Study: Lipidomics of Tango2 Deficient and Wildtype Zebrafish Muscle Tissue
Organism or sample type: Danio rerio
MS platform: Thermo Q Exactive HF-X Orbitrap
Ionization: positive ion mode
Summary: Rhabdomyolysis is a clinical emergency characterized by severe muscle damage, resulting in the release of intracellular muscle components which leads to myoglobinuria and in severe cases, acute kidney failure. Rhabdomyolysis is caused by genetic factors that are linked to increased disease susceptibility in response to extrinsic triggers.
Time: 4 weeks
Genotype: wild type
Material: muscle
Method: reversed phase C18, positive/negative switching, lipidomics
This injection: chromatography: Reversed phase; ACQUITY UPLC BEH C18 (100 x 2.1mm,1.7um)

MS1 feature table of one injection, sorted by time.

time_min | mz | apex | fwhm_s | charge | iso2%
3.57 | 407.3158 | 7.6e6 | 15 | 1 | -
3.57 | 598.3874 | 7.5e6 | 15 | 1 | -
3.57 | 750.4690 | 5.0e6 | 15 | - | -
3.59 | 382.2852 | 1.3e7 | 13 | 1 | 10
3.63 | 385.2926 | 1.0e7 | 12 | 1 | -
3.63 | 379.2844 | 1.0e7 | 13 | 1 | -
3.63 | 548.3354 | 8.4e6 | 13 | 1 | -
3.63 | 704.4864 | 5.0e6 | 14 | 1 | -
3.66 | 590.3819 | 8.9e7 | 15 | 1 | 7
3.66 | 480.3087 | 1.7e7 | 20 | 1 | -
3.68 | 487.3526 | 4.7e7 | 15 | 1 | 5
3.68 | 346.3333 | 1.2e7 | 16 | 1 | -
3.68 | 509.3344 | 4.5e6 | 15 | - | -
3.70 | 850.5235 | 1.1e7 | 18 | 1 | 18
3.75 | 480.3452 | 2.3e7 | 15 | 1 | -
3.75 | 814.5236 | 5.5e6 | 19 | 1 | 14
3.77 | 405.3003 | 6.1e6 | 13 | 1 | -
3.79 | 411.3085 | 4.9e6 | 13 | 1 | -
3.84 | 492.3448 | 5.1e6 | 18 | 1 | -
3.86 | 826.5237 | 8.3e6 | 18 | 1 | 19
3.86 | 408.2934 | 6.1e6 | 13 | - | -
3.91 | 361.2927 | 1.4e7 | 14 | 1 | -
3.91 | 309.3266 | 8.3e6 | 15 | 1 | -
3.96 | 482.3610 | 8.9e7 | 14 | 1 | 5
3.96 | 488.3701 | 4.7e6 | 8 | 1 | -
3.98 | 532.3380 | 1.6e7 | 24 | 1 | 5
3.98 | 504.3430 | 1.1e7 | 10 | 1 | -
3.98 | 643.2928 | 8.7e6 | 14 | 1 | 10
4.00 | 516.3642 | 6.6e6 | 22 | 1 | -
4.03 | 362.3266 | 1.4e7 | 340 | 1 | -
4.05 | 508.3770 | 2.4e7 | 14 | 1 | -
4.05 | 438.2983 | 5.2e6 | 14 | 1 | -
4.07 | 307.3110 | 1.7e7 | 14 | 1 | -
4.07 | 312.3627 | 6.7e6 | 16 | 1 | -
4.10 | 536.3718 | 1.3e7 | 37 | 1 | 6
4.10 | 650.4400 | 6.3e6 | 23 | 1 | 10
4.17 | 394.3433 | 5.9e6 | 17 | 1 | -
4.19 | 411.3087 | 1.3e7 | 14 | 1 | 3
4.19 | 405.3004 | 1.0e7 | 11 | 1 | -
4.19 | 427.2825 | 5.6e6 | 14 | 1 | -
4.22 | 876.5397 | 3.7e7 | 18 | 1 | 18
4.24 | 387.3086 | 5.2e6 | 14 | 1 | -
4.29 | 360.3453 | 4.6e6 | 13 | 1 | -
4.31 | 376.3191 | 9.0e6 | 14 | 1 | -
4.31 | 354.3370 | 8.9e6 | 14 | 1 | -
4.31 | 336.3264 | 8.2e6 | 14 | 1 | -
4.31 | 319.2999 | 4.2e6 | 14 | 1 | -
4.34 | 1008.4333 | 6.1e6 | 17 | 1 | 27
4.36 | 428.3741 | 3.3e7 | 14 | 1 | -
4.36 | 285.2216 | 1.1e7 | 13 | 1 | -
4.38 | 267.2111 | 5.6e6 | 13 | 1 | -
4.43 | 454.3896 | 6.8e6 | 14 | 1 | 4
4.45 | 440.4103 | 5.4e7 | 11 | 1 | 5
4.45 | 496.3765 | 1.2e7 | 25 | 1 | 5
4.45 | 738.3435 | 9.5e6 | 13 | 1 | 15
4.45 | 340.3213 | 5.1e6 | 11 | 1 | -
4.50 | 430.3900 | 7.1e6 | 14 | 1 | 6
4.50 | 701.5513 | 6.8e6 | 16 | 1 | 14
4.50 | 683.5406 | 4.8e6 | 17 | 1 | 15
4.57 | 468.2537 | 1.3e7 | 8 | 1 | 7
4.57 | 706.5021 | 6.7e6 | 14 | 1 | -
4.57 | 451.2272 | 5.4e6 | 8 | 1 | -
4.59 | 844.5497 | 5.7e6 | 18 | 1 | -
4.62 | 856.5488 | 1.3e7 | 16 | 1 | -
4.62 | 508.3770 | 4.3e6 | 12 | 1 | -
4.64 | 546.3532 | 2.8e7 | 11 | 1 | 5
4.64 | 828.5392 | 2.2e7 | 12 | 1 | 15
4.64 | 816.5399 | 9.3e6 | 11 | 1 | 14
4.64 | 530.3795 | 8.6e6 | 11 | 1 | -
4.64 | 487.2795 | 7.6e6 | 11 | 1 | -
4.64 | 820.5493 | 5.9e6 | 16 | - | -
4.64 | 562.3273 | 5.5e6 | 11 | 1 | -
4.64 | 864.4103 | 4.2e6 | 12 | - | -
4.66 | 821.3437 | 1.3e7 | 11 | 1 | 15
4.66 | 506.3606 | 1.3e7 | 11 | 1 | -
4.69 | 763.2902 | 1.9e7 | 11 | 1 | 17
4.69 | 719.3005 | 5.1e6 | 11 | 1 | 22
4.69 | 1047.7358 | 4.4e6 | 10 | 1 | -
4.69 | 1308.6374 | 4.4e6 | 10 | 1 | 38
4.71 | 1312.6713 | 9.8e6 | 10 | 1 | 36
4.71 | 801.2461 | 7.5e6 | 12 | 1 | 21
4.71 | 785.2723 | 5.8e6 | 10 | 1 | 14
4.73 | 637.3417 | 1.9e7 | 12 | 1 | 10
4.75 | 550.3869 | 5.7e7 | 14 | 1 | -
4.75 | 677.5504 | 3.3e7 | 16 | 1 | 13
4.75 | 1148.6100 | 3.0e7 | 7 | 1 | 31
4.75 | 659.5398 | 2.8e7 | 15 | 1 | 12
4.75 | 810.5562 | 1.3e7 | 16 | 1 | 20
4.75 | 730.5983 | 1.3e7 | 16 | 1 | 14
4.75 | 779.2851 | 7.4e6 | 7 | - | -
4.75 | 990.4779 | 6.1e6 | 7 | 1 | 22
4.77 | 771.6460 | 1.8e7 | 9 | 1 | 13
4.77 | 777.6542 | 7.9e6 | 9 | 1 | 13
4.80 | 228.1959 | 5.0e7 | 12 | 1 | -
4.80 | 226.1802 | 1.2e7 | 11 | 1 | -
4.80 | 227.2118 | 9.3e6 | 12 | 1 | -
4.80 | 209.1537 | 9.1e6 | 12 | 1 | -
4.80 | 424.2824 | 5.9e6 | 12 | 1 | -
4.80 | 271.2268 | 5.5e6 | 11 | 1 | -
4.82 | 234.2041 | 3.3e7 | 12 | 1 | -
